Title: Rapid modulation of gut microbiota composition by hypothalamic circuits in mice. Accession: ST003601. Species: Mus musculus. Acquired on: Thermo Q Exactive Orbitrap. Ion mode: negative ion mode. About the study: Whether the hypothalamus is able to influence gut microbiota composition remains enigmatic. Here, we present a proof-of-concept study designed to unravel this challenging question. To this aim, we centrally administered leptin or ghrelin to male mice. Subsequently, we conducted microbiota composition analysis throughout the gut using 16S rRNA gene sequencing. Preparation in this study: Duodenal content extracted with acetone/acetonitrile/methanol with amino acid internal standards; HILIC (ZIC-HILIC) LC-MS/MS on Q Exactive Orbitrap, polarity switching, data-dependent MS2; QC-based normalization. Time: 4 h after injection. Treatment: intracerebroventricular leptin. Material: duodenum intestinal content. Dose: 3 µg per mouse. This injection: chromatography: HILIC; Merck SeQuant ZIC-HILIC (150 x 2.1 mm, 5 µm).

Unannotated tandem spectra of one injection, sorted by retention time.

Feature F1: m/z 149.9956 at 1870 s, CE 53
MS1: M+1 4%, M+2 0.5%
peak_mz	Abundance
149.996	1.00
106.006	0.52
91.991	0.17
73.888	0.12

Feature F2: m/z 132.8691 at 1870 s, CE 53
peak_mz	Abundance
68.996	1.00
132.869	0.53
115.005	0.22
71.014	0.20
112.987	0.19
72.931	0.05

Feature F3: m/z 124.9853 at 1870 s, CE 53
peak_mz	Abundance
61.988	1.00
96.961	0.27
68.031	0.03

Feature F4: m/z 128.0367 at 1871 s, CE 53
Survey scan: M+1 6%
peak_mz	Abundance
128.037	1.00
85.880	0.36
93.881	0.32
100.003	0.31
64.005	0.27
73.994	0.26
55.001	0.24

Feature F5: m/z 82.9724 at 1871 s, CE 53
peak_mz	Abundance
63.383	1.00
80.294	0.99
52.820	0.90
53.064	0.84
63.539	0.84

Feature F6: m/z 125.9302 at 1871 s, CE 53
peak_mz	Abundance
125.930	1.00
96.881	0.29
91.993	0.25
51.546	0.25
75.265	0.24
51.288	0.24

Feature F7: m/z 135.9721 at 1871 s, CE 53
peak_mz	Abundance
61.988	1.00
135.972	0.18
91.993	0.11
91.987	0.06
65.015	0.05
80.966	0.05
60.974	0.04

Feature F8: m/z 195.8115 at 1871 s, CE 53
peak_mz	Abundance
160.843	1.00
91.990	0.85
61.988	0.61
72.925	0.36

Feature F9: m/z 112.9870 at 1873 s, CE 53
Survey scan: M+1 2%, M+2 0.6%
peak_mz	Abundance
68.996	1.00
112.987	0.04

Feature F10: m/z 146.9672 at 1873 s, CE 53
peak_mz	Abundance
61.988	1.00

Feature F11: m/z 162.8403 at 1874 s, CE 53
peak_mz	Abundance
61.988	1.00
162.841	0.46
91.990	0.05
118.995	0.03

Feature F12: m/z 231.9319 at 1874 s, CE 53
peak_mz	Abundance
61.988	1.00
99.927	0.15
91.994	0.08
91.989	0.07
179.148	0.07
172.875	0.06
58.016	0.05

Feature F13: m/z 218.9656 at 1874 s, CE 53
peak_mz	Abundance
68.996	1.00
61.988	0.29
112.987	0.20
147.901	0.12
91.991	0.12
53.081	0.11
87.044	0.11
90.877	0.10

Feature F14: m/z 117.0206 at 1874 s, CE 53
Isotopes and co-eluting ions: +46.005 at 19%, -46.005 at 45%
peak_mz	Abundance
99.927	1.00
73.030	0.84
117.020	0.20
91.990	0.17
62.959	0.14

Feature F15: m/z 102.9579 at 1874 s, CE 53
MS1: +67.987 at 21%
peak_mz	Abundance
61.988	1.00
91.990	0.60
86.525	0.42
69.054	0.36
54.586	0.36
64.175	0.35

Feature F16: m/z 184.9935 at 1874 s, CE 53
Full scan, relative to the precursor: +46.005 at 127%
peak_mz	Abundance
68.996	1.00
105.890	0.15
64.580	0.14

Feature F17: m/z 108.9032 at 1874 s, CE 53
peak_mz	Abundance
87.680	1.00
85.087	0.96
59.669	0.86
64.946	0.82
60.303	0.81
52.262	0.80

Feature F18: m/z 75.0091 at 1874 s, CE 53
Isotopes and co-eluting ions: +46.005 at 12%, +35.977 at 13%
peak_mz	Abundance
75.009	1.00
52.147	0.38
55.925	0.33

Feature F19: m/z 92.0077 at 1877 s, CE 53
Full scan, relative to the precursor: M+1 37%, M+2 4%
peak_mz	Abundance
80.878	1.00
59.079	0.85
63.949	0.84
88.036	0.83
70.879	0.81
54.995	0.81
76.001	0.80
62.034	0.80
52.040	0.79
55.024	0.79
58.008	0.76
85.918	0.75
64.018	0.72

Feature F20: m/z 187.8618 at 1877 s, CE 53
peak_mz	Abundance
61.988	1.00
141.869	0.58
159.880	0.43
91.990	0.06
184.043	0.05
162.834	0.05

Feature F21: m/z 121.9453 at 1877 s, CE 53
peak_mz	Abundance
61.988	1.00

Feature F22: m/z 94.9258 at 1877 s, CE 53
peak_mz	Abundance
94.926	1.00
91.992	0.67
71.070	0.46
75.948	0.43
51.923	0.36

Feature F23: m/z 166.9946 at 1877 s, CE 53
peak_mz	Abundance
68.996	1.00
91.989	0.21
50.033	0.10

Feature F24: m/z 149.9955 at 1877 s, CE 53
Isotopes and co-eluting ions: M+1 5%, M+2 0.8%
peak_mz	Abundance
91.990	1.00
92.929	0.80
52.043	0.54
53.072	0.52

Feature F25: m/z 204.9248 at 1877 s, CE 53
peak_mz	Abundance
61.988	1.00
91.989	0.11
195.636	0.09
55.808	0.08
85.546	0.08
79.808	0.08
67.661	0.07
58.348	0.07
76.366	0.07
87.197	0.07
58.612	0.07

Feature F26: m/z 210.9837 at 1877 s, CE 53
peak_mz	Abundance
68.996	1.00
91.990	0.88
88.075	0.71
63.005	0.68

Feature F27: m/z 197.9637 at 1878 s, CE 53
peak_mz	Abundance
61.988	1.00
162.840	0.44
68.996	0.34
91.993	0.19
160.844	0.17
97.020	0.16
58.974	0.16
136.109	0.14
182.043	0.13

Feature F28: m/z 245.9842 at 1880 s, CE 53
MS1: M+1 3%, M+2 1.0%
peak_mz	Abundance
61.988	1.00

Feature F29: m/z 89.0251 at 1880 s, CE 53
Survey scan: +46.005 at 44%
peak_mz	Abundance
89.025	1.00
83.246	0.12

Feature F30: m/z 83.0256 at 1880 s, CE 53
peak_mz	Abundance
83.026	1.00
66.101	0.09
76.026	0.08
62.953	0.08
60.752	0.07
54.644	0.07
62.666	0.07
